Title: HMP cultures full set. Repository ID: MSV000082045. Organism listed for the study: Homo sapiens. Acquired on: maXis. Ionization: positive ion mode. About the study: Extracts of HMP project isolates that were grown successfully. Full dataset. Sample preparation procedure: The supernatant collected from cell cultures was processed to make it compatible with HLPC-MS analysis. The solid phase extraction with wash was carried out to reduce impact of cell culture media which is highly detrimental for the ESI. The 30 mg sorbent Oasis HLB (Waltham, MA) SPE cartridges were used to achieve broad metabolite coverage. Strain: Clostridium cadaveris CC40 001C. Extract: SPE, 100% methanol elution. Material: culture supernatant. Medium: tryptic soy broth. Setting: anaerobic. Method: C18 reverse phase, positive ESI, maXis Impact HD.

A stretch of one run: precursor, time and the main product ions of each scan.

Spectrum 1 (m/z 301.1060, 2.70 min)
40-100% | 301.1060
10-40% | 158.0306 116.0248 175.0502
0-10% | 284.0858 257.0767 130.0462 198.0496 112.0414 242.0810 285.0903 141.0101 115.0418 240.0603 136.0305 95.0213 144.0263 156.0194 283.1003 198.1029 110.0270 157.0476

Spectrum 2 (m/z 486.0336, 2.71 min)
40-100% | 468.0296 178.0167 206.0001 224.0037 263.0355 116.0244
10-40% | 371.0172 196.0205 469.0328 486.0327 150.0329 120.0331 122.0486 325.0281 179.0187 353.0109 213.0389 225.0076
0-10% | 228.0113 86.0619 207.0026 372.0200

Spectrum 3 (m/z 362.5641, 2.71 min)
40-100% | 116.0251
10-40% | 337.0921 217.0491 155.0201 86.0628 245.0343
0-10% | 252.0377 120.0323 127.0356 183.0777 136.0341 117.0283 134.0187 251.0481 218.0498 240.0744 221.0928 246.0340 265.0631 146.0402 338.0954 204.0708

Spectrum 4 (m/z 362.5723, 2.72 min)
40-100% | 116.0274
10-40% | 217.0524 337.1004 155.0237 245.0381 86.0643 120.0363 183.0819
0-10% | 252.0403 127.0377 117.0304 338.1042 188.0782 249.0288 221.0963 240.0788 265.0655 130.0155 158.0368 134.0204 218.0566 184.0841

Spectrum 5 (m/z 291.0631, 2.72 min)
40-100% | 178.0201
10-40% | 132.0313 86.0639 179.0253
0-10% | 291.0644 273.0247 119.0285 117.0147 103.0170 131.0003 246.0263 244.0130 228.0186 130.0133 227.0339 289.0468 129.0313 273.9999 188.0738 105.0275 133.0344 167.0110

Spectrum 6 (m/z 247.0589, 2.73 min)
40-100% | 247.0589 120.0381 174.0674
10-40% | 219.0709 121.0438
0-10% | 148.0240 202.0548 201.0315 112.9950 144.0340 118.0255 175.0742 173.0619 131.0056 203.0616 103.0189 160.0268 156.0410 154.0177 219.0334 217.0389 146.0243

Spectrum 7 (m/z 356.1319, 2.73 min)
40-100% | 243.0860 154.1058 356.1312
10-40% | 239.0939 211.1075 194.0498 86.0664 281.0515 116.0283 244.0893
0-10% | 98.0624 155.1087 197.0971 210.0384 239.0009 309.0396 337.0250 152.0193 241.0711 239.0588 112.0747 291.0357

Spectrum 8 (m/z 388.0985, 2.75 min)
40-100% | 275.0508 188.0826 273.0718 388.0992 245.0855 132.0381
10-40% | 116.0321 105.0347
0-10% | 130.0251 276.0562 274.0738 189.0854 133.0400 146.0464 129.0270 246.0900 117.0212 144.0337 120.0402 86.0684 115.0174 145.0387

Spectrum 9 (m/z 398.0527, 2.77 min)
40-100% | 227.0500 255.0359 283.0223
10-40% | 398.0537 130.0261 158.0138 228.0531 209.0437 256.0411
0-10% | 116.0344 284.0264 131.0275 182.0394 281.0660 86.0691 380.0695 146.0529 214.0623 396.0914 132.0380 176.0167 156.0556

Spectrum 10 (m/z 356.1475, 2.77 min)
40-100% | 243.0959 154.1125 356.1461 237.0534 86.0701
10-40% | 239.1025 116.0346 98.0667 250.0809 181.0789 354.0961 137.0295 211.1173
0-10% | 84.0559 140.1020 197.1058 257.1073 238.0527 210.0475 155.1183 328.1007 130.0241

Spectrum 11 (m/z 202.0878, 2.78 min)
40-100% | 132.0650 86.0724
10-40% | 156.0938
0-10% | 133.0682 87.0773 184.0848 95.0338 168.0160 159.0463 112.9505 172.0529 184.0304 185.0865

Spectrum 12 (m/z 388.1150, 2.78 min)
40-100% | 275.0638 188.0907 132.0434 273.0839 388.1168
10-40% | 245.0968 116.0377 105.0402 189.0937
0-10% | 130.0297 276.0615 129.0337 120.0478 86.0727 246.0993 386.0721 117.0242 146.0563 91.0299 145.0493 274.0909 184.0256

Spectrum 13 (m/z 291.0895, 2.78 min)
40-100% | 178.0375
10-40% | 132.0430 86.0730
0-10% | 120.0487 144.0640 179.0398 117.0245 105.0417 110.0394 116.0374 269.0531 130.0324 133.0485 163.0403 188.0955 192.0433 216.0516 131.0330 216.0776 118.0292 135.0592 180.0317

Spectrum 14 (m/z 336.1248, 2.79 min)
40-100% | 120.0498 86.0743
10-40% | 132.0678 171.1051 183.0846 199.0934 296.1212 195.0632
0-10% | 126.0221 98.0344 217.0788 121.0523 167.0743 245.0651 279.1007 314.1078 294.1047 197.0792 169.0896 182.0687 103.0274 133.0721

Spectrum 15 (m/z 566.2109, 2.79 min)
40-100% | 312.1126 197.0786 169.0903 255.1051 227.1179 451.1758
10-40% | 352.1338 116.0409 114.0623 128.0743 313.1147 566.2099 452.1795 237.0994
0-10% | 423.1892 198.0819 353.1372 256.1069 228.1206 215.0851 199.1297 170.0924

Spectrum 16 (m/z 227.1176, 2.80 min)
40-100% | 227.1177 86.0744
10-40% | 199.1299 154.1196 182.1085
0-10% | 114.0617 200.1304 98.0715 155.1219 183.1054 87.0759 181.0420 115.0646 125.0431 182.1652 183.1406 97.9715 182.0794 140.0170 178.0478 124.0416 113.0042

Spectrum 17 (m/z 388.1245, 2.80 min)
40-100% | 275.0703 188.0953 273.0894 388.1237 132.0471
10-40% | 245.1019 116.0411 184.0294 130.0321 229.0405 276.0727 105.0423 189.0990
0-10% | 274.0940 183.0457 129.0366 86.0742 145.0488 120.0511 146.0592 144.0430 246.1054

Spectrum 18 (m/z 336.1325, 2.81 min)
40-100% | 120.0526 86.0763
10-40% | 171.1095 132.0706 183.0892 199.0991 296.1296 195.0679 294.1131 121.0562
0-10% | 217.0833 126.0243 245.0689 98.0379 197.0826 167.0807 169.0938 314.1110 116.0422 182.0744 279.1065 297.1295

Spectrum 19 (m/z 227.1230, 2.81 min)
40-100% | 227.1230 86.0760
10-40% | 154.1228 199.1360 182.1107 114.0658
0-10% | 155.1267 183.1132 200.1403 171.0751 126.0603 140.0977 98.0711 146.9449 215.0894 135.0849 149.0742 91.0339 100.0905 153.0627 185.0822 95.0669

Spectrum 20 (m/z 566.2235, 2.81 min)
40-100% | 312.1201 197.0826 255.1112 169.0946 227.1225 451.1844 352.1406 116.0433
10-40% | 114.0649 128.0768 313.1226 566.2191 265.0561 213.0741 452.1905 199.1338 86.0764 237.1057 182.0374
0-10% | 423.1957 198.0846 256.1131

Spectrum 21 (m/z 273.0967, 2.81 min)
40-100% | 273.0967
10-40% | 210.0787 144.0475 84.0614 228.0849 156.0458
0-10% | 130.0559 143.0416 211.0805 227.1101 194.0469 256.0749 182.0567 129.0410 169.0514 132.0485 244.0417 188.0244 103.0292 130.0394 198.0450 159.0533

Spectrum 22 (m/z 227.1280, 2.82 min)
40-100% | 227.1275 86.0779
10-40% | 182.1171 154.1277 114.0667 199.1382
0-10% | 87.0839 98.0763 181.0587 183.1214 168.0338 200.1399 126.0615 155.1278 140.0779 135.0008 112.0864 95.0682 211.0350 113.0860 139.0724 184.0299

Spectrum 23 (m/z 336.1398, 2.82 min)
40-100% | 120.0554 86.0783
10-40% | 132.0743 183.0918 171.1132 199.0990 296.1354 98.0397 167.0840 195.0723 245.0767 121.0559 197.0889
0-10% | 217.0889 133.0746 166.0526 116.0452 126.0301 222.0214 314.1175 279.1158 87.0771

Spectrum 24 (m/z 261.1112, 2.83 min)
40-100% | 261.1113 120.0579
10-40% | 86.0799 233.1210 188.1086 216.0990
0-10% | 121.0606 114.0692 105.0496 234.1229 170.0745 103.0342 132.0561 87.0826 113.0132 114.0193 148.0484 217.0980 131.0244 91.0368 85.0250 93.0527

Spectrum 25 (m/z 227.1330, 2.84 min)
40-100% | 227.1330 86.0798
10-40% | 182.1207 154.1336
0-10% | 199.1426 114.0702 87.0844 183.1245 181.0692 115.0663 125.0695 91.0369 146.9186 181.1429 112.0925 187.1115 192.0328 142.0503 183.0487 165.1083 200.1439 98.0762

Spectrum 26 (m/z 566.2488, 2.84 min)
40-100% | 312.1341 255.1227 197.0915 451.2078 169.1019 116.0486 227.1325
10-40% | 352.1587 114.0698 128.0826 213.0843 194.0813 344.1171 313.1350 566.2474 237.1152 86.0789
0-10% | 171.1167 211.1030 199.1432 198.0942 120.0562

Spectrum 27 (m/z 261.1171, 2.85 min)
40-100% | 120.0609 261.1174
10-40% | 86.0817 233.1252 188.1123
0-10% | 121.0638 216.1021 114.0727 105.0526 103.0360 170.0771 113.0151 114.0221 91.0387 189.1169 234.1282 217.1018 132.0602 87.0868 117.0396 198.0987 117.9994

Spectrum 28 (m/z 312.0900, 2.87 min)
40-100% | 312.0899 295.0657
10-40% | 156.0585 194.0694
0-10% | 188.0447 146.0393 180.0557 168.0558 167.0484 296.0691 129.0516 157.0605 195.0631 223.0532 128.0436 266.0917 223.0925 144.0596 206.0611 154.0395 181.0555 208.0736

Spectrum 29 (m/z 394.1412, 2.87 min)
40-100% | 194.0896 223.1120 394.1416
10-40% | 279.0959 251.1040 116.0537
0-10% | 280.0971 269.1127 224.1165 138.0366 195.0953 154.1037 124.0584 152.0497 86.0835 182.0914 249.0882 166.0946 151.0419 168.0603 120.0617 205.0642

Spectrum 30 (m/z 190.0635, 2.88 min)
40-100% | 130.0495
10-40% | 190.0644 172.0542 131.0533
0-10% | 173.0558

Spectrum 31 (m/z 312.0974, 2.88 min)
40-100% | 312.0982 295.0709
10-40% | 156.0625 129.0539
0-10% | 168.0578 180.0612 194.0741 144.0625 188.0488 146.0433 157.0641 208.0715 267.1423 118.0505 249.0717 296.0789 266.0962 116.0559 195.0746 167.0522 221.0795 169.0589

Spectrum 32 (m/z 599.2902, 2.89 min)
40-100% | 473.2304
10-40% | 474.2332 230.0914 197.1092 331.1292 411.6994 376.1879 169.1166 296.1685 120.0687
0-10% | 119.0701 217.1131 342.1489 412.1992 395.2263 279.1437 245.1049 572.2910 496.2634 363.1784 475.2358 298.1478

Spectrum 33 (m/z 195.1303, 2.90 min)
40-100% | 195.1309
10-40% | 137.0567 153.0855 152.0784
0-10% | 154.0811 124.0554 154.0573 177.1163 84.0464 138.0643 139.0617 121.0738 150.0733 109.0593 140.0359 179.1021 154.9392 177.0542 143.0558 125.0960

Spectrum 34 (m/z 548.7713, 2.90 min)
40-100% | 473.2313
10-40% | 86.0874 197.1083 361.1814 120.0686 169.1158 474.2335 376.1868 116.0586 140.0574 296.1673 395.2261 217.1133 132.0877 507.2396 213.1027 245.1066 185.0736 279.1429
0-10% | 525.2525 202.0980 361.6800

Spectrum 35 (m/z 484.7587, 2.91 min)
40-100% | 297.1647 132.0918 86.0897
10-40% | 298.1554 397.2159 473.2413 199.0932 120.0714 197.1141 171.1001 169.1209 342.1549 279.1486 345.6872 296.1739
0-10% | 376.1954 280.1474 398.2190 369.2207 395.2381 116.0625 474.2449

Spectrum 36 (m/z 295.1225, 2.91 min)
40-100% | 120.0710
10-40% | 295.1223 267.1294 130.0549
0-10% | 121.0750 222.1097 113.0255 103.0437 131.0612 85.0349 205.0870 250.1045 223.1156 91.0453 203.0688 268.1360 131.0409 148.0635 158.0474 128.0394 251.1090 119.0656

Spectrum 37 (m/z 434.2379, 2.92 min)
40-100% | 395.2347 197.1151 169.1206 132.0911 432.1790 296.1748
10-40% | 86.0898 247.1434 116.0604 120.0721 294.1588 396.2411 295.1667 170.1266 376.1998 367.2486 342.1507
0-10% | 195.0950 297.1763 335.1372 275.1572 198.1199

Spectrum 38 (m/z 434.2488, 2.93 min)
40-100% | 395.2459 432.1873 197.1172 132.0953 169.1241
10-40% | 296.1796 86.0916 116.0634 294.1694 396.2481 120.0749 295.1731 247.1504 342.1645 198.1210 279.1569 393.2338 195.1050 221.1163 170.1254
0-10% | 265.1818 293.1692

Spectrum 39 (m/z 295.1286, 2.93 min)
40-100% | 120.0744 295.1278
10-40% | 179.0814 130.0583
0-10% | 267.1360 165.0921 113.0324 145.0677 121.0815 252.1210 103.0487 170.0510 167.0647 136.0666 194.1086 148.0734 154.1016 180.0864 131.0636 145.0516 87.0966 222.1034

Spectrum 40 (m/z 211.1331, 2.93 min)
40-100% | 211.1326
10-40% | 183.1387 154.0643 164.0997 182.1140 138.1171
0-10% | 98.0570 86.0917 194.1079 97.0388 87.0886 187.0588 185.0614 195.0614 138.0290 155.1456 110.0544 157.0747 153.0399 151.0785 126.1244 153.0543

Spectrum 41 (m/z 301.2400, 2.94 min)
40-100% | 301.2405 84.0778 129.0982
10-40% | 147.1081 130.0828
0-10% | 238.2100 284.2152 148.1115 283.2295 142.0604 265.2185 155.1398 101.1033 81.0672 131.0856 172.1672 142.0282 85.0811 85.0975 95.0831 120.0763 285.2220

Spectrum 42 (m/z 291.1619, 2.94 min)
40-100% | 178.0811
10-40% | 86.0941 132.0771
0-10% | 130.0613 179.0797 291.1602 115.0495 119.0713 188.1278 110.0673 144.0979 289.1541 230.0757 136.0716 190.0486 121.0109 135.0833 259.1096 249.1781 289.1085 258.1122 170.0928

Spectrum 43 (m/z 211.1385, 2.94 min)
40-100% | 211.1381
10-40% | 86.0916
0-10% | 98.0561 114.0870 127.0821 167.0395 157.9966 182.1065 115.0465 139.1157 154.0485 183.1484 108.0395 137.0685 122.0058 146.1022 138.1199 184.1115 96.0049 96.0381 97.0618 155.1476

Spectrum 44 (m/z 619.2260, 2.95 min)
40-100% | 357.1020
10-40% | 116.0676 358.1055 504.1663 232.0571 213.1164
0-10% | 360.1826 217.1277 505.1691 329.1072 245.1198 359.0973 476.1736 120.0759 473.2566 263.1338 617.3040 619.2352 229.1449 117.0712 184.0558 84.0417

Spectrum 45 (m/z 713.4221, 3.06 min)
40-100% | 473.2767
10-40% | 120.0798 474.2804 217.1320 279.1686 360.1944
0-10% | 475.2787 116.0693 376.2250 170.0607 237.1580 713.4114 245.1292 213.1269 114.0891 263.1413 385.1179 241.1524 197.1284 215.1455 312.1899 284.1467

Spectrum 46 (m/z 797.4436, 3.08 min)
40-100% | 473.2765
10-40% | 474.2789 180.1004 797.4453 279.1697 245.1284 217.1335
0-10% | 360.1911 226.1065 213.1207 475.2822 422.2229 120.0811 779.4272 195.1096 208.0969 376.2201 167.1173 404.2256 390.2275 198.1157 230.1176

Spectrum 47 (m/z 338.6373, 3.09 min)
40-100% | 320.1294 274.1239
10-40% | 116.0727 180.1026 268.1326 278.1069 290.1085 275.1199 194.1151 151.0856 224.1241 110.0590 252.0571 321.1217 273.0974 130.0632 136.1113 192.0987 103.0576 193.1320 181.0986 133.0701

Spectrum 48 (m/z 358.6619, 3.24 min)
40-100% | 358.6582 300.1557
10-40% | 270.1504 168.0812 116.0704 295.1330 282.1412 182.0973 156.0832 301.1646 126.0523 155.0704 140.9850 194.1036 187.0900 170.0974 324.1618 120.0802 214.0862 185.0811 226.1012 342.1899

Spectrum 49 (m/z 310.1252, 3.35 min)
40-100% | 141.0171 263.1270 310.1294 123.1166
10-40% | 264.1267 160.0789 225.0774 128.0471 125.0953 187.1487 142.0144 159.0663 152.0846 192.1512 159.0827 205.1067 97.9520 135.0395 308.1299
0-10% | 203.1792 254.0795 127.1516

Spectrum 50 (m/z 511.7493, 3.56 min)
40-100% | 500.2433 500.7433
10-40% | 491.2409 481.0830 280.0615 501.2395 279.0367 85.0261 109.0982 95.0852 185.0126 261.0278 271.0495
0-10% | 124.9931 170.9960 502.2411 81.0688 262.0512 491.7384 201.0058 144.9753 152.9855

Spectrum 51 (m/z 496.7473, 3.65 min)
40-100% | 485.2389 485.7447 476.2250
10-40% | 231.0196 412.2173 412.7148 249.0292 476.7354 166.9948 161.1171 421.2268 451.0640 278.1170 160.0320 463.2184 135.1069 486.2678 134.9734 189.1663 259.0145 482.0858
0-10% | 190.1514

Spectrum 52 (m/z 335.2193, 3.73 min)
40-100% | 335.2225
10-40% | 182.0813 333.2093 120.0814 313.1113 285.0953
0-10% | 207.0966 290.1549 152.9518 174.1039 269.8564 217.0779 245.0215 251.0926 287.1487 267.1000 306.1145 270.1044 295.0898 146.0604 197.1288 221.1665

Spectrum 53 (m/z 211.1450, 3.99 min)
40-100% | 211.1464
10-40% | 86.0978 98.0604
0-10% | 138.1289 154.0736 87.1023 153.0701 102.9711 111.0607 110.0597 207.0448 139.9446 203.0124 169.1136 185.9559 114.0905 146.9646 153.1665 89.9400 127.0854 187.0333 87.9546

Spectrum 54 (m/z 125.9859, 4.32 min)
40-100% | 84.9590
10-40% | 108.0417 109.0400 99.0875

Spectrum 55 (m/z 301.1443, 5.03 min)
40-100% | 284.0950 288.1006 151.0490 256.0899 84.9607 166.9814 182.0864 158.0630 197.1529 258.1692 299.1018 201.0655 203.0384 179.9856 219.0876 275.9434 299.1614
10-40% | 98.9731 262.0126 283.0657 297.0627 210.1540

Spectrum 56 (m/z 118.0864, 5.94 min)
40-100% | 118.0859
0-10% | 75.9323

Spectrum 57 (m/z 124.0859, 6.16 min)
40-100% | 124.0851
10-40% | 82.9969 122.0300
0-10% | 116.9696 107.0800

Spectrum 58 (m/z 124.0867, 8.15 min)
40-100% | 124.0860
0-10% | 115.9624

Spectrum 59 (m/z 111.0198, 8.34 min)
40-100% | 88.0041 97.0087 78.9977
10-40% | 106.0149 97.9970 79.9942 100.0113 89.0007
0-10% | 98.0096 107.0118 101.0084 89.0372 93.0005 94.0005 106.9885

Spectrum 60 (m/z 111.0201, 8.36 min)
40-100% | 88.0048 97.0088
10-40% | 89.0010 106.0156 78.9987 111.0193 105.9897 83.0611 83.9968
0-10% | 91.0099 109.0200 107.0177 92.9988 94.0768 105.0195 98.0106

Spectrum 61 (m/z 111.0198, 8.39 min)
40-100% | 88.0041
10-40% | 97.0098 98.0007 78.9984 83.9961 89.0003
0-10% | 79.9950 106.0183 93.0005 101.0089 85.9923

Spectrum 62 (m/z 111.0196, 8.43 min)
40-100% | 88.0034 78.9988 98.0068
10-40% | 79.0188 97.0100 89.0025 106.0120 84.9945 109.0205

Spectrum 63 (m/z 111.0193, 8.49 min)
40-100% | 88.0040 97.0075
10-40% | 78.9990 89.0027 83.9980 98.0082 100.0114 93.0027 93.0532 83.0598
0-10% | 79.9966
